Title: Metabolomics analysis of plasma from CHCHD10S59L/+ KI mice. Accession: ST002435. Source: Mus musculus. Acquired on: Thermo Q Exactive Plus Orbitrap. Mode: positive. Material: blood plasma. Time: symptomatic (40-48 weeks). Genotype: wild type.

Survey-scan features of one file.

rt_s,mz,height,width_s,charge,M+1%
433,391.285,4.2e5,6,-,-
433,795.516,3.9e5,3,-,-
434,814.598,5.2e5,2,-,-
434,840.577,4.6e5,3,-,-
434,864.515,2.9e5,2,-,-
434,842.593,8.5e5,4,1,50
434,427.818,4.6e5,2,-,-
434,74.097,4.2e5,3,-,-
434,830.593,3.2e5,3,-,-
434,866.593,3.2e5,3,-,-
434,86.061,5.3e5,6,-,-
435,426.811,6.8e5,3,2,48
435,76.077,6.7e5,5,-,-
435,782.515,6.1e5,2,1,39
435,832.572,5.6e5,4,1,37
435,838.564,5.3e5,3,1,72
435,784.528,3.8e5,2,1,52
435,749.590,3.5e5,3,-,-
435,770.512,2.0e6,3,1,45
435,822.566,1.4e6,4,1,51
435,806.572,4.6e5,2,-,-
435,754.540,4.1e5,5,-,-
435,810.602,2.9e5,2,1,52
435,854.532,1.7e6,4,1,46
436,122.925,4.3e5,8,-,-
436,86.061,6.0e5,1,-,-
436,74.097,4.8e5,2,-,-
436,838.534,1.9e6,4,1,44
436,83.061,1.1e6,1,-,-
436,125.000,5.4e5,2,-,-
436,400.795,8.3e5,4,2,53
436,858.588,4.8e5,5,1,45
436,852.514,4.3e5,5,1,47
436,768.497,3.8e5,3,1,34
436,399.787,3.3e5,6,2,58
437,72.082,4.6e5,6,-,-
437,737.581,5.8e5,3,-,-
437,774.531,4.1e5,3,-,-
438,836.519,6.8e5,5,1,47
438,112.076,5.9e5,25,-,-
438,355.202,3.3e5,3,1,28
438,828.541,2.2e6,3,1,48
438,776.578,2.0e6,6,1,40
438,812.549,1.4e6,5,1,55
438,720.592,8.7e5,3,1,46
439,61.041,5.0e5,6,-,-
439,786.567,8.4e5,4,1,55
439,720.556,5.9e5,3,1,43
439,72.082,5.4e5,6,-,-
439,83.061,1.2e6,49,-,-
439,76.076,6.8e5,4,-,-
439,74.097,5.8e5,4,-,-
440,838.565,7.4e5,9,-,-
440,802.562,6.8e5,3,1,44
440,223.989,3.0e5,5,-,-
440,413.802,8.7e5,4,2,61
440,125.000,3.1e5,2,-,-
440,392.797,2.0e6,5,2,45
440,391.789,6.3e5,8,2,62
440,390.781,2.9e5,5,-,-
441,138.055,6.0e5,5,-,-
442,776.618,4.6e5,3,1,45
442,706.540,1.7e6,3,1,44
442,794.533,1.5e6,4,-,-
442,802.527,6.2e5,4,1,49
442,98.985,4.0e5,2,-,-
442,104.071,2.9e5,55,-,-
442,387.281,5.9e5,4,1,8
442,125.000,3.9e5,4,-,-
443,476.349,2.9e5,4,-,-
443,770.536,1.1e6,4,1,49
443,386.779,1.1e6,4,1,14
443,795.537,7.1e5,4,-,-
443,839.567,3.4e5,11,-,-
444,831.561,1.1e6,5,-,-
444,324.229,1.1e6,4,1,20
444,74.061,3.6e5,5,-,-
444,830.557,2.2e6,5,-,-
445,567.238,4.6e5,6,1,31
445,294.155,3.1e5,31,-,-
445,188.069,5.3e5,4,-,-
445,172.095,2.1e6,4,1,7
446,758.535,3.8e5,4,1,62
446,756.556,1.2e6,5,1,46
446,810.531,8.7e5,4,1,53
446,832.572,7.2e5,20,-,-
447,812.516,1.3e6,8,1,42
447,752.489,4.1e5,3,1,52
447,86.909,4.9e5,5,-,-
447,84.912,1.2e6,6,-,-
448,786.531,2.0e6,8,1,46
448,777.586,5.5e5,8,-,-
448,115.087,4.4e5,4,-,-
448,833.576,3.8e5,19,-,-
448,74.097,7.2e5,7,-,-
448,840.577,7.0e5,7,1,51
448,418.314,4.1e5,6,1,25
448,74.061,3.7e5,12,-,-
448,400.795,3.4e5,5,2,46
449,856.546,7.0e5,6,1,49
